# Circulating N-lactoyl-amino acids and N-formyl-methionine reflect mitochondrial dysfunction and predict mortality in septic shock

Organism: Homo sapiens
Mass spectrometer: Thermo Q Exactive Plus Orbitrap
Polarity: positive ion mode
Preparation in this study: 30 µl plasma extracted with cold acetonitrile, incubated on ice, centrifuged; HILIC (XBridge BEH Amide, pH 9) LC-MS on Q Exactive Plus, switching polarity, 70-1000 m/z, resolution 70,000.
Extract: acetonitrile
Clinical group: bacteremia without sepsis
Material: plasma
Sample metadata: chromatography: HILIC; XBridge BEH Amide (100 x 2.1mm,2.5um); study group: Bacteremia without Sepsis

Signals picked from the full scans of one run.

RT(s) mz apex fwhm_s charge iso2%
354 151.048 1.3e6 6 - -
354 213.022 1.2e6 7 - -
354 379.007 1.2e6 7 - -
355 128.953 9.8e7 15 - -
355 191.040 2.3e7 7 1 -
355 169.058 1.1e7 7 1 -
355 437.049 3.9e6 7 1 -
355 254.983 3.8e6 36 - -
355 295.025 1.8e6 6 - -
355 683.058 1.8e6 7 1 -
355 765.061 1.2e6 6 1 -
355 84.044 1.0e6 8 - -
355 152.032 9.9e5 7 - -
355 543.013 9.4e5 7 - -
357 105.996 7.5e6 31 - -
357 106.996 1.7e6 36 - -
357 186.987 1.7e6 31 - -
358 200.040 1.7e6 10 - -
358 156.077 1.5e6 11 - -
358 178.059 1.5e6 11 - -
359 153.024 7.2e6 7 - -
359 150.014 3.1e6 7 - -
359 235.027 1.3e6 7 - -
359 314.020 1.1e6 8 - -
360 104.996 2.9e6 21 - -
360 317.030 2.8e6 7 - -
360 109.060 1.3e6 7 - -
361 144.985 4.3e6 11 - -
361 146.117 4.3e6 5 1 -
361 104.107 2.6e6 7 - -
361 177.025 2.2e6 8 - -
361 280.092 1.1e6 6 - -
361 90.977 9.4e5 36 - -
362 168.099 1.7e6 7 - -
362 250.102 1.1e6 7 - -
363 128.953 1.2e8 8 - -
363 261.046 1.2e6 5 - -
365 210.956 2.7e6 24 - -
366 170.092 1.5e6 7 - -
366 192.024 1.5e6 6 - -
